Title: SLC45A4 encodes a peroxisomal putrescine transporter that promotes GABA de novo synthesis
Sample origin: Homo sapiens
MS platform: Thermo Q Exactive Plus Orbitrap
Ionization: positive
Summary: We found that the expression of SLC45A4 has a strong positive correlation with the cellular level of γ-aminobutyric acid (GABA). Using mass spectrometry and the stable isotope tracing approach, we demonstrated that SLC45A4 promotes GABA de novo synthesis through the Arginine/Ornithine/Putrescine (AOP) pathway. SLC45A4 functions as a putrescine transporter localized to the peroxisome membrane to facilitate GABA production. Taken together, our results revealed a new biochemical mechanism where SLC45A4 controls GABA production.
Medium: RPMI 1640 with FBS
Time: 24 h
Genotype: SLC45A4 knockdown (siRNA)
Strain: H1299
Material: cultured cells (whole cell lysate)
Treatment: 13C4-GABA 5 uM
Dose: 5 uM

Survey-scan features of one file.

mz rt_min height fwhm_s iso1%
87.092 0.06 7.4e5 4 -
111.092 0.35 1.3e6 36 7
139.123 0.38 1.6e6 33 9
721.505 1.19 8.1e5 4 48
449.336 1.19 4.7e5 5 30
680.479 1.21 1.7e6 7 48
413.265 1.21 1.4e6 6 26
663.452 1.21 5.2e5 7 -
536.165 1.21 3.3e5 10 43
554.175 1.22 3.2e5 6 43
391.283 1.22 6.5e6 6 27
226.180 1.23 1.5e6 5 14
228.195 1.23 1.3e6 7 13
444.379 1.23 1.0e6 7 26
244.190 1.23 6.9e5 6 13
408.308 1.24 1.0e6 6 23
393.285 1.26 1.3e7 6 23
376.258 1.26 1.6e6 6 22
398.241 1.26 1.3e6 7 22
421.316 1.26 5.7e5 6 27
434.312 1.29 1.2e6 9 27
360.362 1.29 4.7e5 5 -
808.583 1.31 4.2e6 6 51
332.331 1.31 2.9e6 5 24
834.598 1.31 1.0e6 5 -
832.583 1.31 9.9e5 5 54
862.630 1.31 4.8e5 5 58
804.550 1.31 4.2e5 6 -
794.603 1.31 3.5e5 5 -
830.566 1.32 3.9e5 6 50
810.598 1.32 3.2e6 6 51
806.567 1.32 1.5e6 5 53
836.614 1.32 1.2e6 6 55
838.629 1.32 7.5e5 5 48
768.588 1.32 5.3e5 5 50
864.645 1.32 5.3e5 6 52
786.599 1.33 1.2e7 5 48
758.568 1.33 8.4e6 5 46
782.567 1.33 5.7e6 5 49
784.583 1.33 4.7e6 5 48
780.551 1.33 1.2e6 5 52
766.536 1.33 9.7e5 5 53
773.587 1.33 5.8e5 5 -
835.602 1.33 4.9e5 5 -
794.566 1.33 4.1e5 5 62
796.581 1.33 3.9e5 5 43
750.541 1.33 3.9e5 5 42
725.530 1.33 3.1e5 5 -
742.535 1.33 2.9e5 5 61
304.299 1.33 2.5e6 5 23
768.551 1.33 1.5e6 5 49
730.537 1.33 8.6e5 5 50
744.588 1.33 4.3e5 5 44
740.521 1.33 4.0e5 4 -
756.552 1.34 9.0e5 5 47
752.557 1.34 3.9e5 5 44
800.614 1.34 3.1e5 5 43
760.583 1.35 2.3e7 5 46
732.552 1.35 9.1e6 5 44
788.612 1.35 3.2e6 5 39
754.535 1.35 8.5e5 6 48
774.598 1.35 8.1e5 5 45
746.604 1.35 6.6e5 5 44
724.526 1.35 5.8e5 5 -
399.769 1.35 4.5e5 9 -
706.537 1.35 2.1e6 4 44
746.567 1.35 1.9e6 5 44
744.552 1.35 1.3e6 5 49
772.584 1.35 1.1e6 5 -
718.536 1.35 6.4e5 5 40
704.521 1.35 6.3e5 4 -
814.630 1.35 5.3e5 6 50
718.573 1.35 4.5e5 4 41
818.636 1.35 3.3e5 6 53
716.521 1.35 3.0e5 4 46
720.551 1.36 3.4e5 4 44
678.506 1.36 3.0e5 4 44
300.289 1.38 4.1e5 4 20
327.349 1.39 2.0e6 5 44
703.573 1.39 1.1e6 4 42
203.223 1.44 5.3e5 9 -
215.125 1.45 5.2e5 7 10
339.017 1.45 2.7e6 20 10
379.993 1.45 1.2e6 15 -
404.992 1.45 5.5e5 13 -
165.001 1.45 2.9e5 15 -
338.967 1.46 1.9e6 15 -
98.976 1.46 1.3e6 22 -
322.989 1.46 8.1e5 15 18
496.956 1.46 4.1e5 13 16
208.025 1.46 3.7e5 15 -
364.016 1.47 9.6e5 16 21
217.104 1.47 5.5e5 12 10
324.041 1.47 4.7e5 20 11
298.994 1.47 3.3e5 18 -
297.990 1.49 3.7e6 20 -
282.013 1.49 1.4e6 19 14
256.964 1.49 5.9e5 18 -
440.002 1.49 5.2e5 18 -
455.979 1.49 5.0e5 18 -
